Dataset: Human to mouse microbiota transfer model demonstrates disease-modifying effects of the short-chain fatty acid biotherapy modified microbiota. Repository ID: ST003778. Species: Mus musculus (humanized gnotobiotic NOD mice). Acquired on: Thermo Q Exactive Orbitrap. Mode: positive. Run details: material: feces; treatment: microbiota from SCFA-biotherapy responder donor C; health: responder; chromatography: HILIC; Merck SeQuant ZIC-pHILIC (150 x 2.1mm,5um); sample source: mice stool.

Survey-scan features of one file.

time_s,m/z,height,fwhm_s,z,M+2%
256,244.1911,2.2e6,14,-,-
256,483.3642,1.6e6,45,-,-
256,575.3088,1.3e6,12,-,-
257,376.2234,1.5e6,35,-,-
257,386.2539,9.7e5,12,-,-
257,347.3161,9.1e5,20,-,-
257,404.3027,1.1e6,11,-,-
257,511.3613,9.5e5,23,-,-
258,480.2774,1.6e6,19,-,-
258,636.3999,1.1e6,9,-,-
258,159.0656,9.3e5,21,-,-
259,432.2814,1.3e6,34,-,-
259,226.1805,1.3e6,15,-,-
259,474.3032,9.9e5,5,-,-
260,307.2637,1.8e6,69,-,-
260,423.3280,1.4e6,14,-,-
260,475.3784,1.2e6,44,-,-
260,315.1936,1.0e6,18,-,-
261,548.3499,9.5e5,4,-,-
262,498.3464,3.1e6,44,-,-
262,422.3262,2.0e6,6,-,-
262,357.2643,1.9e6,27,-,-
262,437.3024,1.2e6,26,-,-
262,489.2751,1.0e6,31,-,-
262,508.3387,9.8e5,17,-,-
262,404.1713,9.4e5,11,-,-
263,423.3626,3.8e6,62,-,-
263,444.2132,9.4e5,7,-,-
264,428.2653,4.1e6,56,-,-
264,456.3566,1.5e6,17,-,-
264,415.3573,9.9e5,14,-,-
265,459.3830,2.7e6,53,-,-
265,177.0553,2.0e6,35,-,-
265,249.1490,1.2e6,51,-,-
265,171.1132,1.1e6,14,-,-
265,430.2798,1.0e6,43,-,-
266,458.3715,3.7e6,29,-,-
266,473.3630,2.6e6,37,-,-
266,487.3427,1.3e6,61,-,-
266,379.3057,1.1e6,19,-,-
266,378.2385,1.1e6,13,-,-
266,253.1804,1.1e6,49,-,-
266,479.3748,1.0e6,12,-,-
266,119.0858,9.8e5,79,-,-
267,444.2961,1.9e6,25,-,-
267,439.3013,1.9e6,25,-,-
267,412.2705,1.6e6,61,-,-
267,407.2036,1.3e6,43,-,-
267,494.3237,2.9e6,44,-,-
267,491.3736,2.2e6,22,-,-
267,483.3285,1.8e6,51,-,-
267,917.7600,1.4e6,19,1,-
267,614.2314,1.1e6,5,-,-
267,358.3010,1.1e6,16,-,-
267,269.2302,1.0e6,26,-,-
267,322.1651,9.8e5,6,-,-
268,439.3571,3.5e6,42,1,-
268,381.1818,1.4e6,21,-,-
269,335.2220,1.7e6,13,-,-
269,473.3281,1.1e6,11,-,-
269,223.0970,1.1e6,37,-,-
269,489.3578,1.1e6,38,-,-
269,340.2583,1.1e6,22,-,-
269,351.2164,1.0e6,63,-,-
270,443.3820,1.4e6,60,-,-
270,398.1826,1.2e6,18,-,-
271,321.1478,2.2e6,14,-,-
271,624.4482,1.5e6,19,-,-
271,933.7554,9.8e5,18,-,-
272,943.5255,1.8e6,14,-,-
272,424.3664,1.4e6,21,-,-
272,333.2063,9.2e5,34,-,-
273,455.3507,4.0e6,37,-,-
273,442.2831,2.1e6,22,-,-
273,361.2951,1.8e6,36,-,-
273,373.2589,1.6e6,23,-,-
273,359.2792,1.6e6,52,-,-
273,377.2901,1.5e6,23,-,-
273,325.1547,1.4e6,12,-,-
273,265.0975,1.2e6,12,-,-
273,429.2697,1.1e6,32,-,-
273,362.1625,1.1e6,8,-,-
273,492.3719,1.1e6,79,-,-
273,133.0862,1.0e6,14,-,-
274,531.3128,1.5e6,52,-,-
274,462.2979,1.3e6,11,-,-
274,377.2319,1.2e6,48,-,-
274,289.2936,1.2e6,23,-,-
274,316.2241,9.8e5,14,-,-
274,253.0712,9.3e5,8,-,-
274,234.1342,9.0e5,13,-,-
276,217.1075,1.6e6,53,-,-
276,492.2354,1.6e6,41,-,-
276,386.2534,1.2e6,37,-,-
276,362.2085,9.9e5,39,-,-
276,334.2675,9.4e5,11,-,-
276,432.1658,9.3e5,10,-,-
276,416.1708,5.1e6,9,1,-
276,375.2742,1.9e6,39,-,-
276,241.0712,1.3e6,7,-,-
276,368.2181,1.1e6,20,-,-
276,274.1078,1.1e6,20,-,-
276,420.1665,1.0e6,7,-,-
276,348.1452,9.1e5,17,-,-
277,231.1708,4.1e6,9,-,-
277,300.2020,1.4e6,10,-,-
277,338.1236,1.1e6,7,-,-
277,244.2021,1.1e6,10,-,-
277,336.1443,1.1e6,23,-,-
277,404.1718,9.0e5,5,-,-
278,239.1497,2.9e6,5,-,-
278,256.1760,2.5e6,5,-,-
278,599.4035,1.4e6,4,-,-
278,371.2423,1.0e6,35,-,-
278,285.1824,1.0e6,19,-,-
278,521.2996,9.9e5,14,-,-
279,448.2809,3.4e6,16,1,-
279,504.2930,1.0e6,10,-,-
280,425.1921,3.8e6,9,1,-
280,542.2717,3.7e6,7,1,-
280,603.3042,3.4e6,10,1,-
280,621.3138,3.1e6,32,1,-
280,327.2170,3.1e6,8,1,-
280,450.2965,2.6e6,5,-,-
280,411.2375,2.5e6,11,-,-
280,349.2592,2.0e6,5,-,-
280,402.2494,1.7e6,12,-,-
280,310.2101,1.7e6,12,-,-
280,561.3297,1.4e6,22,-,-
280,466.2911,1.3e6,7,-,-
280,137.0965,1.3e6,6,-,-
280,434.2558,1.3e6,5,-,-
280,444.2135,1.3e6,12,-,-
280,410.2544,1.1e6,7,-,-
280,343.2112,9.6e5,12,-,-
280,292.2130,9.4e5,5,-,-
280,410.2274,9.0e5,13,-,-
281,291.1959,4.3e6,8,-,-
281,460.2916,4.1e6,5,-,-
281,468.3082,3.9e6,8,-,-
281,407.2400,3.2e6,5,1,-
281,541.2664,2.5e6,6,-,-
281,345.2275,2.0e6,7,-,-
281,423.2749,1.9e6,5,-,-
281,609.3290,1.7e6,5,-,-
281,332.2188,1.4e6,11,-,-
281,547.3128,1.4e6,13,-,-
281,510.3270,1.4e6,5,-,-
281,336.1930,1.3e6,7,-,-
281,404.2645,1.3e6,36,-,-
281,458.2762,1.2e6,5,-,-
281,351.1925,1.2e6,6,-,-
281,385.2213,1.1e6,10,-,-
281,334.1776,1.1e6,7,-,-
281,273.1839,1.0e6,26,-,-
281,221.1543,1.0e6,8,-,-
281,303.1356,9.2e5,12,-,-
282,556.2986,5.2e6,8,-,-
282,347.2435,3.1e6,6,1,-
282,607.3147,2.0e6,8,-,-
282,587.3450,1.8e6,24,-,-
282,414.2518,1.3e6,4,-,-
282,395.2433,1.0e6,28,-,-
282,522.2474,9.2e5,10,-,-
283,364.2702,2.9e6,5,-,-
283,452.2407,1.7e6,6,-,-
283,378.2495,1.6e6,6,-,-
283,756.3971,9.8e5,7,-,-
283,589.2913,9.3e5,5,-,-
284,422.3261,1.3e6,16,-,-
284,467.2509,1.3e6,6,-,-
286,265.0976,9.6e5,15,-,-
286,354.2723,2.1e6,16,-,-
286,379.2838,9.1e5,16,-,-
287,358.3027,1.3e6,14,-,-
287,423.3299,1.0e6,15,-,-
287,306.1492,9.1e5,18,-,-
288,298.2461,9.5e5,9,-,-
289,377.2670,2.9e6,17,1,-
289,518.3501,1.0e6,20,-,-
291,498.2881,1.7e6,17,-,-
291,396.2156,1.1e6,5,-,-
291,736.5892,9.6e5,13,-,-
291,383.3313,9.6e5,14,-,-
292,437.3416,1.4e6,11,-,-
292,734.5733,1.1e6,15,1,-
292,401.3422,1.1e6,18,-,-
292,431.3161,1.0e6,18,-,-
292,238.0713,9.9e5,14,-,-
293,423.3627,4.2e6,18,1,-
293,516.2997,3.4e6,17,-,-
293,475.3778,1.6e6,17,-,-
293,610.5411,1.2e6,15,-,-
293,234.1491,1.1e6,14,-,-
293,466.3902,1.0e6,14,-,-
293,325.2742,9.6e5,17,-,-
293,476.4111,9.4e5,15,-,-
293,377.1921,9.3e5,12,-,-
293,273.0761,9.1e5,14,-,-
294,439.3575,4.5e6,18,1,-
